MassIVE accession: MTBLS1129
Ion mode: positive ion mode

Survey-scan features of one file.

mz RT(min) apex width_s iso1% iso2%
214.921 0.06 3.0e4 5 - -
273.955 0.07 1.3e4 2 - -
218.151 0.07 1.6e4 2 - -
218.151 0.15 1.6e4 10 - -
232.927 0.16 5.4e3 5 - -
231.910 0.19 5.0e3 8 - -
232.930 0.21 5.7e3 2 - -
158.961 0.24 6.7e3 5 - -
272.936 0.24 5.2e3 13 - -
307.145 0.26 4.8e3 1 - -
265.146 0.26 3.5e4 2 - -
295.122 0.26 2.3e4 1 11 70
267.146 0.26 1.5e4 2 9 -
273.958 0.26 1.3e4 2 - -
139.988 0.26 9.5e3 3 - -
232.930 0.26 5.2e3 2 - -
322.140 0.26 4.7e3 2 - -
303.113 0.26 4.7e3 1 - -
455.238 0.28 2.6e4 3 17 4
161.093 0.28 1.4e4 3 - -
323.195 0.28 5.9e3 3 - -
308.168 0.29 3.2e4 3 28 -
162.100 0.29 4.8e3 2 - -
146.164 0.30 4.6e4 2 - -
215.224 0.30 4.3e4 2 10 -
305.150 0.30 1.1e4 2 - -
259.143 0.30 8.1e3 1 - -
307.153 0.30 4.8e3 2 - -
187.057 0.30 2.0e4 2 17 16
301.040 0.30 1.1e4 1 - -
168.566 0.30 6.6e3 2 - -
232.927 0.30 5.6e3 2 - -
145.007 0.30 5.6e3 2 - -
168.025 0.30 5.3e3 2 - -
245.234 0.31 5.4e4 2 12 -
123.040 0.31 4.6e4 2 15 12
260.010 0.31 3.2e4 2 - -
257.979 0.31 3.1e4 2 - -
239.969 0.31 2.8e4 2 - -
198.941 0.31 2.5e4 2 - -
151.036 0.31 2.4e4 2 15 14
82.014 0.31 2.3e4 2 - -
169.045 0.31 1.5e4 1 - -
146.029 0.31 1.2e4 2 - -
262.010 0.31 9.5e3 2 - -
216.950 0.31 9.0e3 2 18 -
163.108 0.31 8.4e3 3 - -
258.985 0.31 7.5e3 2 - -
126.998 0.31 6.9e3 1 - -
300.078 0.31 6.3e3 2 - -
341.105 0.31 5.7e3 2 - -
275.987 0.31 4.7e3 1 - -
159.561 0.31 4.5e3 2 - -
223.990 0.31 5.5e4 2 - -
224.989 0.31 1.4e4 1 - -
171.151 0.31 6.8e3 2 - -
109.075 0.31 6.0e3 2 - -
126.102 0.31 5.1e3 2 - -
316.308 0.31 4.9e3 1 - -
147.113 0.32 4.2e4 1 - -
84.080 0.32 1.7e4 1 - -
218.151 0.32 1.1e4 3 - -
185.115 0.32 4.5e3 1 - -
288.923 0.32 4.1e4 1 - -
236.073 0.32 3.3e4 1 - -
404.999 0.32 2.1e4 1 - -
637.310 0.32 1.8e4 2 25 -
169.095 0.32 1.4e4 1 - -
427.155 0.32 1.4e4 1 - -
540.977 0.32 1.1e4 1 - -
457.013 0.32 9.5e3 1 - -
356.910 0.32 6.2e3 1 - -
408.924 0.32 5.1e3 1 - -
327.056 0.33 5.6e4 1 7 -
223.026 0.33 4.7e4 1 - -
304.897 0.33 3.7e4 1 - -
546.994 0.33 3.6e4 1 - -
320.872 0.33 2.2e4 2 - -
479.006 0.33 1.7e4 2 - -
440.872 0.33 1.6e4 1 - -
424.898 0.33 1.5e4 1 12 -
443.132 0.33 1.0e4 1 - -
456.850 0.33 9.1e3 2 - -
508.862 0.33 9.1e3 2 - -
644.839 0.33 7.7e3 1 - -
698.945 0.33 7.6e3 1 - -
336.845 0.33 7.3e3 1 - -
171.148 0.33 6.1e3 4 - -
524.838 0.33 6.1e3 2 - -
189.161 0.33 6.0e3 2 - -
660.813 0.33 5.8e3 1 - -
178.059 0.33 5.8e3 3 - -
628.866 0.33 5.7e3 1 - -
177.061 0.33 5.5e3 1 - -
712.831 0.33 5.3e3 1 - -
592.825 0.33 5.2e3 1 - -
750.956 0.33 5.2e3 1 - -
372.886 0.33 4.8e3 1 - -
236.907 0.33 4.7e3 1 - -
598.843 0.33 5.9e4 1 - -
530.855 0.33 5.8e4 1 - -
158.965 0.33 5.0e4 2 - -
410.853 0.33 4.8e4 1 - -
190.913 0.33 4.8e4 1 - -
514.880 0.33 4.5e4 1 - -
359.003 0.33 4.3e4 2 - -
546.830 0.33 4.1e4 1 - -
666.832 0.33 4.0e4 1 - -
614.821 0.33 3.8e4 1 - -
582.870 0.33 3.7e4 1 - -
734.821 0.33 3.7e4 1 9 -
430.917 0.33 3.4e4 1 - -
682.804 0.33 3.3e4 1 - -
562.969 0.33 3.1e4 2 - -
650.857 0.33 2.8e4 1 - -
802.810 0.33 2.6e4 1 - -
818.782 0.33 2.6e4 1 - -
718.846 0.33 2.6e4 1 - -
326.889 0.33 2.4e4 1 - -
200.042 0.33 2.3e4 3 - -
106.950 0.33 2.1e4 1 - -
260.899 0.33 1.9e4 2 - -
886.771 0.33 1.8e4 1 - -
870.799 0.33 1.8e4 1 - -
188.176 0.33 1.7e4 2 - -
464.866 0.33 1.6e4 1 - -
766.770 0.33 1.5e4 1 - -
494.982 0.33 1.5e4 2 - -
630.794 0.33 1.5e4 1 - -
480.840 0.33 1.5e4 1 - -
371.035 0.33 1.5e4 2 - -
342.864 0.33 1.4e4 1 - -
498.908 0.33 1.3e4 1 - -
562.806 0.33 1.3e4 1 - -
310.915 0.33 1.3e4 1 - -
653.284 0.33 1.2e4 2 - -
396.876 0.33 1.1e4 1 - -
124.922 0.33 1.1e4 1 - -
630.956 0.33 1.1e4 2 - -
566.895 0.33 1.1e4 1 - -
970.736 0.33 8.7e3 1 - -
412.851 0.33 8.5e3 1 - -
351.992 0.33 7.7e3 1 - -
90.976 0.33 7.2e3 2 - -
634.881 0.33 7.2e3 1 - -
684.805 0.33 6.8e3 1 - -
532.855 0.33 6.8e3 2 - -
702.873 0.33 6.7e3 1 - -
355.062 0.33 6.6e3 1 - -
616.817 0.33 6.6e3 1 - -
752.796 0.33 6.4e3 1 - -
510.954 0.33 6.3e3 1 - -
448.891 0.33 6.1e3 1 - -
555.956 0.33 5.6e3 2 - -
668.833 0.33 5.5e3 1 - -
479.850 0.33 5.3e3 1 - -
571.933 0.33 5.2e3 2 - -
361.002 0.33 5.1e3 3 - -
251.032 0.34 3.2e4 1 - -
206.886 0.34 2.8e4 2 - -
494.813 0.34 2.7e4 1 - -
231.991 0.34 1.2e4 1 - -
387.008 0.34 1.2e4 1 - -
590.973 0.34 6.1e3 1 - -
165.986 0.34 1.6e4 1 - -
213.077 0.34 8.6e3 2 - -
197.101 0.34 8.6e3 2 - -
150.014 0.34 8.4e3 1 - -
179.091 0.34 5.8e3 2 - -
296.069 0.35 6.0e4 1 - -
201.934 0.35 1.6e4 1 - -
180.904 0.35 1.5e4 2 - -
196.877 0.35 1.1e4 2 - -
156.076 0.35 2.9e4 1 - -
169.985 0.35 2.8e4 2 - -
280.095 0.35 2.4e4 2 - -
110.071 0.35 2.0e4 1 - -
158.092 0.35 1.9e4 1 - -
164.929 0.35 1.2e4 2 - -
185.959 0.35 1.1e4 2 - -
206.054 0.35 1.1e4 1 - -
169.058 0.35 1.1e4 1 - -
151.047 0.35 9.4e3 2 - -
137.071 0.35 9.0e3 2 - -
399.146 0.35 8.9e3 2 - -
298.054 0.35 7.6e3 5 - -
140.067 0.35 7.5e3 2 - -
170.093 0.35 5.0e3 3 - -
349.941 0.35 5.0e3 1 - -
333.969 0.35 5.0e3 1 - -
258.113 0.36 6.2e4 2 - -
205.068 0.36 1.5e4 2 - -
192.025 0.36 1.2e4 2 - -
233.065 0.36 1.2e4 2 - -
291.131 0.36 1.1e4 2 - -
436.946 0.36 5.2e3 1 - -
148.060 0.36 3.9e4 2 5 -
241.032 0.36 1.9e4 2 - -
159.077 0.36 1.7e4 2 - -
221.187 0.36 1.6e4 1 - -
84.044 0.36 1.4e4 2 - -
489.120 0.36 1.2e4 2 14 -
324.049 0.36 9.9e3 3 - -
511.100 0.36 9.3e3 2 46 -
126.022 0.36 9.1e3 1 - -
283.020 0.36 6.8e3 2 - -
102.054 0.36 5.8e3 1 - -
346.032 0.36 5.7e3 2 - -
304.162 0.36 5.4e3 2 - -
276.157 0.37 6.2e3 2 - -
485.069 0.37 5.4e3 2 - -
344.089 0.37 5.4e3 2 - -
160.097 0.37 5.2e3 2 - -
306.062 0.37 4.7e3 2 - -
261.104 0.37 2.2e4 2 26 -
114.065 0.37 1.3e4 2 - -
370.075 0.37 1.2e4 1 - -
284.081 0.37 6.9e3 2 - -
265.023 0.37 6.0e3 2 - -
249.155 0.37 5.9e3 2 - -
94.988 0.37 5.4e3 1 - -
332.097 0.38 4.1e4 2 10 -
146.117 0.38 3.8e4 1 - -
90.054 0.38 3.7e4 2 3 -
171.149 0.38 2.0e4 2 - -
348.072 0.38 1.4e4 3 - -
449.082 0.38 1.1e4 2 - -
354.080 0.38 8.0e3 2 - -
269.237 0.38 5.3e3 1 - -
136.047 0.38 5.3e3 1 - -
244.082 0.38 3.5e4 2 12 -
427.098 0.38 2.9e4 2 16 10
274.093 0.38 2.2e4 2 - -
257.076 0.38 1.8e4 1 - -
527.164 0.38 1.1e4 2 18 -
273.051 0.38 9.9e3 2 - -
138.055 0.38 8.4e3 2 - -
450.164 0.38 6.0e3 2 - -
568.190 0.38 4.9e3 2 23 -
134.118 0.39 5.2e4 2 6 -
851.274 0.39 3.1e4 2 26 -
247.202 0.39 1.7e4 2 - -
272.173 0.39 1.1e4 2 - -
230.097 0.39 8.6e3 2 - -
260.057 0.39 8.5e3 2 - -
102.091 0.39 6.4e3 1 - -
160.133 0.40 4.7e4 2 8 -
309.181 0.40 2.0e4 2 - -
188.128 0.40 1.3e4 2 - -
353.095 0.40 1.0e4 3 26 -
484.120 0.40 9.1e3 1 - -
112.050 0.40 8.9e3 2 - -
867.247 0.40 8.7e3 2 34 -
166.084 0.40 7.9e3 2 - -
194.049 0.40 7.4e3 2 - -
186.112 0.40 6.0e3 2 - -
299.086 0.40 5.5e3 2 - -
229.121 0.40 4.9e3 1 - -
259.094 0.40 4.8e3 2 - -
283.165 0.40 1.5e4 3 - -
139.050 0.40 1.0e4 2 - -
182.057 0.40 8.2e3 2 - -
192.160 0.40 6.4e3 2 - -
146.027 0.41 1.1e4 2 - -
191.975 0.41 1.4e4 4 - -
316.995 0.41 5.1e3 5 - -
257.148 0.42 7.6e3 3 - -
136.931 0.43 1.9e4 9 - -
265.026 0.43 1.0e4 2 - -
161.981 0.43 5.8e3 5 - -
236.073 0.44 1.8e4 7 - -
218.151 0.44 6.9e3 2 - -
193.931 0.44 4.8e3 9 - -
195.968 0.45 1.4e4 9 - -
270.955 0.45 4.5e3 3 - -
169.037 0.47 5.4e3 5 - -
218.983 0.47 1.0e4 5 - -
270.952 0.47 5.0e3 3 - -
172.975 0.48 5.0e3 5 - -
203.223 0.48 7.4e3 8 - -
156.042 0.50 1.3e4 10 - -
214.918 0.51 9.0e3 4 - -
142.977 0.51 5.9e3 7 - -
159.968 0.51 4.9e3 5 - -
192.032 0.52 7.4e3 2 - -
316.056 0.52 3.5e4 1 - -
88.953 0.52 2.1e4 1 - -
141.001 0.52 1.6e4 5 - -
131.086 0.52 1.3e4 2 - -
273.957 0.52 1.2e4 1 - -
88.022 0.52 1.0e4 1 - -
110.009 0.53 1.9e4 8 - -
140.067 0.53 1.0e4 12 - -
160.133 0.53 9.1e3 2 - -
128.951 0.53 1.3e4 8 - -
202.038 0.53 1.0e4 2 - -
434.118 0.54 1.6e4 2 35 -
113.034 0.54 3.4e4 2 - -
266.073 0.54 2.2e4 1 - -
112.050 0.54 1.1e4 2 - -
186.113 0.54 9.2e3 2 - -
196.986 0.54 7.5e3 2 - -
484.117 0.54 7.1e3 1 - -
515.142 0.54 6.0e3 2 40 -
368.990 0.54 5.5e3 2 - -
851.264 0.54 5.3e3 1 36 -
139.049 0.55 2.8e4 2 - -
192.160 0.55 5.2e3 2 - -
121.039 0.55 5.1e3 2 - -
260.043 0.55 5.5e3 2 - -
244.968 0.55 4.9e3 3 - -
267.979 0.55 4.7e3 3 - -
237.027 0.56 3.5e4 3 - -
201.007 0.56 3.2e4 2 - -
110.011 0.56 3.1e4 2 - -
152.002 0.56 2.8e4 3 6 -
170.013 0.56 2.4e4 3 5 -
110.975 0.56 2.3e4 3 - -
226.961 0.56 2.1e4 3 - -
236.070 0.56 2.0e4 4 - -
128.986 0.56 1.9e4 2 - -
265.023 0.56 1.7e4 4 - -
309.049 0.56 1.7e4 2 8 -
136.024 0.56 1.6e4 3 - -
119.019 0.56 1.4e4 2 - -
252.988 0.56 7.8e3 2 - -
154.035 0.56 7.2e3 3 - -
173.011 0.56 7.1e3 2 - -
316.986 0.56 7.0e3 3 - -
191.980 0.56 6.0e3 4 - -
188.023 0.56 2.5e4 3 7 -
113.963 0.56 2.4e4 172 7 -
297.013 0.56 1.1e4 2 - -
393.001 0.56 6.8e3 3 - -
315.022 0.56 5.9e3 2 - -
145.048 0.56 5.7e3 3 - -
158.503 0.56 5.5e3 3 - -
206.032 0.56 5.2e3 4 - -
346.996 0.57 1.9e4 3 11 -
167.510 0.57 5.7e3 3 - -
365.006 0.57 5.1e3 2 - -
183.007 0.57 5.1e3 3 - -
302.971 0.57 8.1e3 3 - -
158.506 0.57 5.7e3 4 - -
302.967 0.58 9.1e3 4 - -
150.059 0.59 4.6e4 3 5 -
295.063 0.60 7.8e3 4 - -
272.967 0.60 9.2e3 3 - -
374.029 0.60 4.9e3 3 18 -
119.035 0.61 3.5e4 3 - -
137.320 0.61 2.7e4 2 - -
193.003 0.61 1.5e4 5 - -
205.021 0.61 1.1e4 3 - -
295.067 0.61 8.7e3 3 - -
117.518 0.61 6.5e3 3 - -
357.036 0.61 6.1e3 2 - -
237.989 0.61 1.4e4 4 - -
258.943 0.63 6.3e3 4 - -
128.951 0.64 1.5e4 91 - -
229.152 0.65 7.4e3 4 12 -
130.049 0.69 1.6e4 4 - -
282.119 0.69 1.2e4 3 12 -
236.995 0.70 2.6e4 4 - -
136.014 0.70 1.6e4 3 - -
255.006 0.70 6.0e3 4 - -
158.154 0.70 3.4e4 4 10 -
232.013 0.70 7.2e3 4 - -
273.041 0.70 5.2e3 3 - -
348.069 0.71 1.4e4 5 12 -
298.044 0.71 5.5e3 5 - -
241.156 0.71 5.2e3 3 - -
215.092 0.73 7.0e3 134 - -
281.086 0.76 3.0e4 6 - -
248.149 0.76 1.7e4 7 13 -
298.044 0.76 6.4e3 2 - -
165.044 0.78 4.7e3 2 - -
202.180 0.78 5.9e4 5 11 -
255.945 0.79 5.2e3 17 - -
141.958 0.79 2.3e4 88 - -
203.034 0.80 5.4e3 12 - -
206.048 0.81 1.4e4 5 8 -
298.040 0.81 6.6e3 9 - -
118.122 0.81 5.7e3 9 - -
236.995 0.83 5.6e3 4 - -
203.007 0.84 7.4e3 3 - -
330.034 0.84 5.9e3 6 - -
347.039 0.84 4.6e3 6 - -
171.534 0.85 1.3e4 6 - -
346.019 0.85 5.9e3 6 - -
261.057 0.85 2.0e4 6 - -
313.051 0.86 9.1e3 6 23 -
152.056 0.86 7.0e3 7 - -
192.007 0.86 4.9e3 6 - -
329.028 0.86 5.1e4 6 - -
113.034 0.86 1.7e4 6 - -
231.082 0.86 1.5e4 5 8 -
162.529 0.86 9.6e3 6 18 -
464.097 0.87 5.6e3 4 23 -
95.049 0.88 2.5e4 4 7 -
91.054 0.88 2.4e4 4 6 -
